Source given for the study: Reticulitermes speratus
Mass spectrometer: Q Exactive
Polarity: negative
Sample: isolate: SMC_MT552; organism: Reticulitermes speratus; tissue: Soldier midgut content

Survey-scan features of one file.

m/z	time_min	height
351.905	11.57	1.4e4
410.812	11.60	2.1e4
556.816	11.60	1.9e4
307.937	11.60	1.9e4
348.940	11.60	1.7e4
306.945	11.60	1.5e4
535.805	11.60	1.4e4
346.924	11.63	1.9e4
315.893	11.63	1.4e4
529.801	11.63	1.3e4
485.839	11.66	2.0e4
299.960	11.66	2.0e4
445.832	11.66	1.9e4
724.910	11.66	1.7e4
327.887	11.66	1.4e4
362.865	11.66	1.4e4
450.844	11.68	2.1e4
699.913	11.68	2.0e4
518.832	11.68	1.9e4
490.808	11.68	1.5e4
353.855	11.68	1.4e4
794.896	11.71	2.2e4
533.806	11.71	2.1e4
413.212	11.71	1.6e4
237.000	11.71	1.5e4
356.923	11.71	1.4e4
597.304	11.73	3.8e4
437.847	11.73	2.4e4
500.278	11.73	2.0e4
374.846	11.73	1.7e4
290.010	11.73	1.6e4
408.844	11.73	1.4e4
310.880	11.73	1.4e4
250.908	11.73	1.4e4
592.836	11.75	1.8e4
379.877	11.75	1.8e4
422.821	11.75	1.8e4
444.910	11.75	1.7e4
350.923	11.75	1.6e4
226.966	11.75	1.4e4
426.908	11.78	1.9e4
414.912	11.78	1.6e4
431.879	11.78	1.4e4
521.844	11.81	2.3e4
351.868	11.81	1.4e4
521.810	11.81	1.3e4
298.914	11.83	1.7e4
330.908	11.83	1.7e4
306.909	11.83	1.5e4
240.902	11.83	1.5e4
371.850	11.83	1.5e4
434.872	11.83	1.4e4
494.821	11.87	1.9e4
336.880	11.87	1.6e4
608.810	11.87	1.5e4
241.946	11.87	1.5e4
380.900	11.90	2.1e4
573.789	11.90	1.9e4
412.853	11.90	1.5e4
300.962	11.90	1.5e4
400.857	11.90	1.4e4
344.979	11.90	1.4e4
226.961	11.93	1.5e4
446.831	11.93	1.5e4
430.885	11.93	1.4e4
337.205	11.96	3.3e4
326.852	11.96	1.7e4
354.957	11.96	1.4e4
596.260	11.99	3.7e4
703.262	11.99	2.0e4
342.825	11.99	1.9e4
296.948	11.99	1.7e4
274.890	11.99	1.3e4
268.874	11.99	1.3e4
532.925	12.02	1.6e4
402.939	12.02	1.6e4
338.875	12.02	1.5e4
433.307	12.05	3.0e4
660.709	12.05	2.3e4
337.952	12.05	1.6e4
325.862	12.05	1.5e4
294.954	12.05	1.4e4
498.784	12.08	2.4e4
457.119	12.08	2.2e4
312.172	12.08	1.5e4
357.061	12.08	1.4e4
348.870	12.08	1.4e4
493.819	12.08	1.3e4
444.910	12.10	1.9e4
358.820	12.10	1.6e4
297.827	12.10	1.5e4
313.968	12.13	2.0e4
323.910	12.16	2.0e4
279.857	12.16	2.0e4
500.784	12.18	2.1e4
427.857	12.18	1.7e4
299.882	12.18	1.4e4
638.253	12.22	2.1e4
451.866	12.22	1.6e4
256.937	12.22	1.5e4
302.943	12.22	1.4e4
650.203	12.25	2.7e4
640.248	12.25	2.5e4
309.921	12.25	2.2e4
376.891	12.25	2.1e4
402.926	12.25	1.7e4
391.852	12.25	1.6e4
444.888	12.25	1.3e4
588.234	12.28	3.0e4
534.804	12.28	1.9e4
536.805	12.28	1.6e4
459.804	12.28	1.6e4
434.165	12.28	1.5e4
417.855	12.28	1.3e4
327.888	12.31	1.3e4
303.200	12.33	3.0e4
508.875	12.33	2.5e4
409.867	12.33	1.6e4
260.983	12.33	1.4e4
439.814	12.33	1.3e4
327.955	12.36	1.4e4
343.045	12.36	1.3e4
533.806	12.38	2.3e4
535.806	12.38	1.6e4
237.930	12.38	1.4e4
281.854	12.38	1.3e4
301.934	12.40	1.5e4
463.853	12.40	1.3e4
459.838	12.44	2.7e4
473.838	12.44	1.9e4
492.805	12.44	1.7e4
410.812	12.44	1.6e4
530.866	12.44	1.4e4
495.844	12.44	1.3e4
343.893	12.44	1.3e4
392.869	12.46	2.7e4
468.817	12.46	2.4e4
434.894	12.46	1.5e4
366.886	12.46	1.5e4
315.050	12.46	1.4e4
354.957	12.49	1.6e4
523.773	12.49	1.5e4
298.964	12.49	1.4e4
336.880	12.53	1.9e4
349.906	12.53	1.9e4
379.866	12.53	1.6e4
427.857	12.55	1.8e4
511.792	12.55	1.4e4
348.940	12.55	1.4e4
597.304	12.58	3.7e4
453.857	12.58	1.8e4
344.877	12.58	1.7e4
488.878	12.58	1.6e4
396.910	12.58	1.5e4
356.922	12.58	1.5e4
412.865	12.58	1.4e4
402.939	12.58	1.3e4
511.267	12.61	3.3e4
425.863	12.61	2.1e4
380.865	12.61	1.4e4
463.853	12.64	1.6e4
523.849	12.64	1.5e4
294.885	12.64	1.4e4
347.190	12.66	1.5e4
443.864	12.66	1.5e4
491.824	12.68	1.6e4
306.945	12.68	1.3e4
333.895	12.71	2.3e4
523.775	12.71	2.2e4
521.845	12.74	2.1e4
547.154	12.74	1.7e4
241.946	12.74	1.6e4
295.916	12.74	1.3e4
455.787	12.74	1.3e4
489.827	12.77	2.5e4
536.805	12.77	2.2e4
382.885	12.77	1.8e4
343.124	12.77	1.3e4
466.816	12.80	3.4e4
518.832	12.80	2.4e4
486.788	12.80	1.9e4
434.894	12.80	1.7e4
469.831	12.80	1.6e4
340.836	12.80	1.6e4
343.045	12.80	1.3e4
566.772	12.80	1.3e4
498.784	12.83	2.1e4
407.187	12.83	1.6e4
327.955	12.83	1.5e4
290.010	12.83	1.3e4
330.908	12.83	1.3e4
404.918	12.86	2.8e4
572.790	12.86	1.6e4
337.952	12.86	1.6e4
408.843	12.86	1.5e4
247.983	12.89	2.8e4
248.900	12.89	1.8e4
296.948	12.89	1.3e4
703.262	12.92	1.8e4
226.961	12.92	1.5e4
